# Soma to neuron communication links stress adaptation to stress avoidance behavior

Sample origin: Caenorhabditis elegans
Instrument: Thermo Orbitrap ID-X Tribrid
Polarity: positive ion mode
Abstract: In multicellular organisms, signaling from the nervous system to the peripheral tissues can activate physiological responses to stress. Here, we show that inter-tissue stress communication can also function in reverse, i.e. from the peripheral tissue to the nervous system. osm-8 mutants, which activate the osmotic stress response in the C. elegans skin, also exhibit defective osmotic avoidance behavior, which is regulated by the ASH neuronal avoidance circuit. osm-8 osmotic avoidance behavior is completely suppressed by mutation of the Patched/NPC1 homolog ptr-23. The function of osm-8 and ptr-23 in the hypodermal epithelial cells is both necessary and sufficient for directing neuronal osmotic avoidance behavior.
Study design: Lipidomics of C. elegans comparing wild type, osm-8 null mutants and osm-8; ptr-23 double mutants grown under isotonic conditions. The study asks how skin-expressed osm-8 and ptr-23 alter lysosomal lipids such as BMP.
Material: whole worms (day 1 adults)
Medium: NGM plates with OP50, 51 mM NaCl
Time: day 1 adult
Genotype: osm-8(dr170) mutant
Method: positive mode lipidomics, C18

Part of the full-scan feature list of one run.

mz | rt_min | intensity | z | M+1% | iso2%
255.207 | 0.70 | 4.9e5 | - | - | -
477.380 | 0.70 | 4.4e5 | 1 | 31 | -
270.218 | 0.70 | 3.6e5 | - | - | -
356.270 | 0.70 | 3.5e5 | - | - | -
256.202 | 0.70 | 3.0e5 | - | - | -
274.192 | 0.70 | 2.7e5 | - | - | -
558.342 | 0.70 | 2.3e5 | - | - | -
532.347 | 0.70 | 2.2e5 | - | - | -
600.372 | 0.70 | 2.0e5 | - | - | -
273.217 | 0.70 | 1.8e5 | - | - | -
253.191 | 0.70 | 1.5e5 | - | - | -
544.347 | 0.70 | 1.2e5 | - | - | -
514.300 | 0.70 | 9.7e4 | - | - | -
349.183 | 0.72 | 6.0e5 | - | - | -
501.296 | 0.72 | 5.7e5 | - | - | -
271.238 | 0.72 | 5.7e5 | - | - | -
393.209 | 0.72 | 5.4e5 | - | - | -
314.196 | 0.72 | 5.1e5 | - | - | -
262.238 | 0.72 | 3.6e5 | - | - | -
297.254 | 0.72 | 1.9e5 | - | - | -
254.223 | 0.72 | 1.8e5 | - | - | -
496.349 | 0.72 | 1.8e5 | - | - | -
499.401 | 0.72 | 1.6e5 | - | - | -
519.196 | 0.75 | 5.5e5 | - | - | -
258.243 | 0.75 | 5.3e5 | - | - | -
258.170 | 0.75 | 4.0e5 | - | - | -
353.145 | 0.75 | 2.5e5 | - | - | -
321.131 | 0.75 | 2.5e5 | - | - | -
293.172 | 0.75 | 2.4e5 | - | - | -
385.183 | 0.75 | 2.3e5 | - | - | -
285.217 | 0.75 | 2.1e5 | - | - | -
385.342 | 0.75 | 2.1e5 | - | - | -
293.136 | 0.75 | 1.8e5 | - | - | -
351.178 | 0.75 | 1.6e5 | - | - | -
265.196 | 0.77 | 5.1e5 | - | - | -
274.176 | 0.77 | 4.0e5 | - | - | -
253.227 | 0.77 | 3.6e5 | - | - | -
285.254 | 0.77 | 3.5e5 | - | - | -
283.238 | 0.77 | 3.3e5 | - | - | -
269.222 | 0.77 | 3.3e5 | - | - | -
425.215 | 0.77 | 3.0e5 | - | - | -
383.205 | 0.77 | 2.7e5 | - | - | -
251.126 | 0.77 | 2.5e5 | - | - | -
337.199 | 0.77 | 2.3e5 | - | - | -
309.167 | 0.77 | 2.1e5 | - | - | -
327.141 | 0.77 | 1.9e5 | - | - | -
337.162 | 0.77 | 1.9e5 | - | - | -
261.110 | 0.77 | 1.6e5 | - | - | -
283.202 | 0.77 | 1.4e5 | - | - | -
325.285 | 0.77 | 1.3e5 | - | - | -
269.259 | 0.77 | 1.3e5 | - | - | -
259.154 | 0.77 | 9.4e4 | - | - | -
529.384 | 0.80 | 7.6e5 | 1 | 29 | -
316.227 | 0.80 | 7.1e5 | - | - | -
256.227 | 0.80 | 6.6e5 | 1 | 22 | -
291.107 | 0.80 | 6.5e5 | - | - | -
353.218 | 0.80 | 6.4e5 | - | - | -
298.201 | 0.80 | 6.0e5 | - | - | -
267.156 | 0.80 | 5.7e5 | - | - | -
386.290 | 0.80 | 5.3e5 | - | - | -
328.248 | 0.80 | 4.0e5 | - | - | -
284.258 | 0.80 | 3.9e5 | - | - | -
315.204 | 0.80 | 3.1e5 | - | - | -
259.202 | 0.80 | 2.9e5 | - | - | -
725.514 | 0.80 | 2.8e5 | - | - | -
274.238 | 0.80 | 2.6e5 | - | - | -
281.259 | 0.80 | 2.3e5 | - | - | -
295.238 | 0.80 | 2.1e5 | - | - | -
267.207 | 0.80 | 1.7e5 | - | - | -
324.217 | 0.80 | 1.4e5 | - | - | -
372.274 | 0.82 | 6.2e5 | - | - | -
290.232 | 0.82 | 5.3e5 | - | - | -
326.305 | 0.82 | 4.3e5 | - | - | -
342.227 | 0.82 | 3.3e5 | - | - | -
288.217 | 0.82 | 2.9e5 | - | - | -
252.196 | 0.82 | 2.7e5 | - | - | -
313.163 | 0.82 | 2.3e5 | - | - | -
268.190 | 0.82 | 2.2e5 | - | - | -
257.186 | 0.82 | 2.0e5 | - | - | -
265.143 | 0.82 | 1.7e5 | - | - | -
483.343 | 0.82 | 1.7e5 | - | - | -
251.212 | 0.82 | 1.3e5 | - | - | -
610.381 | 0.85 | 5.9e5 | - | - | -
254.211 | 0.85 | 3.5e5 | - | - | -
266.211 | 0.85 | 3.5e5 | - | - | -
260.186 | 0.85 | 2.8e5 | - | - | -
346.259 | 0.85 | 2.6e5 | - | - | -
274.201 | 0.85 | 2.5e5 | - | - | -
294.169 | 0.85 | 2.5e5 | - | - | -
257.175 | 0.85 | 2.2e5 | - | - | -
298.238 | 0.85 | 2.2e5 | - | - | -
266.232 | 0.85 | 2.0e5 | - | - | -
296.243 | 0.85 | 2.0e5 | - | - | -
326.232 | 0.85 | 1.7e5 | - | - | -
304.248 | 0.85 | 1.4e5 | - | - | -
282.243 | 0.85 | 1.1e5 | - | - | -
743.433 | 0.87 | 6.5e5 | 1 | 61 | -
402.285 | 0.87 | 4.4e5 | - | - | -
372.220 | 0.87 | 4.0e5 | - | - | -
286.238 | 0.87 | 3.9e5 | - | - | -
290.196 | 0.87 | 3.9e5 | - | - | -
256.191 | 0.87 | 3.6e5 | - | - | -
379.270 | 0.87 | 3.6e5 | - | - | -
265.180 | 0.87 | 3.2e5 | - | - | -
289.249 | 0.87 | 3.1e5 | - | - | -
406.785 | 0.87 | 3.0e5 | - | - | -
457.295 | 0.87 | 2.9e5 | - | - | -
593.268 | 0.87 | 2.8e5 | - | - | -
330.264 | 0.87 | 2.8e5 | - | - | -
281.175 | 0.87 | 2.2e5 | - | - | -
812.563 | 0.87 | 2.2e5 | - | - | -
344.280 | 0.87 | 2.2e5 | - | - | -
284.222 | 0.87 | 2.1e5 | - | - | -
282.206 | 0.87 | 1.9e5 | - | - | -
254.175 | 0.87 | 1.9e5 | - | - | -
342.300 | 0.87 | 1.6e5 | - | - | -
912.579 | 0.87 | 1.6e5 | - | - | -
322.201 | 0.87 | 1.5e5 | - | - | -
422.275 | 0.87 | 1.5e5 | - | - | -
282.170 | 0.87 | 1.3e5 | - | - | -
253.180 | 0.90 | 7.1e5 | 1 | 20 | -
409.281 | 0.90 | 6.4e5 | - | - | -
250.180 | 0.90 | 5.2e5 | - | - | -
269.175 | 0.90 | 5.2e5 | - | - | -
271.190 | 0.90 | 4.8e5 | - | - | -
316.248 | 0.90 | 3.9e5 | - | - | -
264.196 | 0.90 | 3.8e5 | - | - | -
302.232 | 0.90 | 3.5e5 | - | - | -
256.209 | 0.90 | 3.0e5 | - | - | -
279.196 | 0.90 | 2.9e5 | - | - | -
270.279 | 0.90 | 2.9e5 | - | - | -
309.206 | 0.90 | 2.6e5 | - | - | -
486.306 | 0.90 | 2.3e5 | - | - | -
279.158 | 0.90 | 2.2e5 | - | - | -
327.217 | 0.90 | 2.2e5 | - | - | -
400.305 | 0.90 | 1.9e5 | - | - | -
466.265 | 0.90 | 1.7e5 | - | - | -
351.216 | 0.90 | 1.6e5 | - | - | -
400.269 | 0.90 | 1.4e5 | - | - | -
508.266 | 0.90 | 1.4e5 | - | - | -
492.281 | 0.90 | 1.4e5 | - | - | -
378.248 | 0.90 | 1.3e5 | - | - | -
308.222 | 0.90 | 1.2e5 | - | - | -
276.217 | 0.90 | 1.1e5 | - | - | -
343.211 | 0.90 | 1.0e5 | - | - | -
272.222 | 0.93 | 6.5e5 | - | - | -
499.374 | 0.93 | 4.4e5 | - | - | -
328.212 | 0.93 | 3.4e5 | - | - | -
297.206 | 0.93 | 3.1e5 | - | - | -
635.367 | 0.93 | 2.2e5 | - | - | -
291.195 | 0.93 | 2.0e5 | - | - | -
271.246 | 0.93 | 2.0e5 | - | - | -
358.295 | 0.93 | 1.9e5 | - | - | -
280.191 | 0.93 | 1.8e5 | - | - | -
285.206 | 0.93 | 1.8e5 | - | - | -
650.412 | 0.93 | 1.8e5 | - | - | -
318.264 | 0.93 | 1.7e5 | - | - | -
312.217 | 0.93 | 1.4e5 | - | - | -
346.295 | 0.93 | 1.2e5 | - | - | -
434.780 | 0.95 | 6.3e5 | - | - | -
598.374 | 0.95 | 5.1e5 | - | - | -
316.238 | 0.95 | 4.3e5 | - | - | -
307.227 | 0.95 | 3.9e5 | - | - | -
251.164 | 0.95 | 3.8e5 | - | - | -
730.443 | 0.95 | 3.7e5 | - | - | -
334.222 | 0.95 | 3.4e5 | - | - | -
341.196 | 0.95 | 3.2e5 | - | - | -
868.552 | 0.95 | 3.0e5 | - | - | -
323.258 | 0.95 | 2.4e5 | - | - | -
299.222 | 0.95 | 2.3e5 | - | - | -
326.269 | 0.95 | 2.0e5 | - | - | -
265.191 | 0.95 | 1.9e5 | - | - | -
360.202 | 0.95 | 1.5e5 | - | - | -
384.347 | 0.95 | 1.3e5 | - | - | -
402.321 | 0.95 | 1.2e5 | - | - | -
605.286 | 0.98 | 8.1e5 | 1 | 40 | -
288.253 | 0.98 | 6.4e5 | - | - | -
515.395 | 0.98 | 5.8e5 | - | - | -
262.201 | 0.98 | 3.7e5 | - | - | -
295.190 | 0.98 | 3.5e5 | - | - | -
311.222 | 0.98 | 3.3e5 | - | - | -
267.159 | 0.98 | 3.3e5 | - | - | -
359.206 | 0.98 | 3.2e5 | - | - | -
323.222 | 0.98 | 3.1e5 | - | - | -
450.270 | 0.98 | 2.5e5 | - | - | -
370.295 | 0.98 | 2.4e5 | - | - | -
264.159 | 0.98 | 2.3e5 | - | - | -
357.189 | 0.98 | 2.1e5 | - | - | -
369.227 | 0.98 | 2.0e5 | - | - | -
370.259 | 0.98 | 2.0e5 | - | - | -
357.049 | 0.98 | 1.9e5 | - | - | -
329.196 | 0.98 | 1.7e5 | - | - | -
315.217 | 0.98 | 1.7e5 | - | - | -
302.269 | 0.98 | 1.5e5 | - | - | -
390.285 | 0.98 | 1.4e5 | - | - | -
388.306 | 0.98 | 1.3e5 | - | - | -
383.242 | 0.98 | 1.2e5 | - | - | -
441.788 | 0.98 | 1.1e5 | - | - | -
368.352 | 1.00 | 6.4e5 | - | - | -
467.250 | 1.00 | 5.1e5 | - | - | -
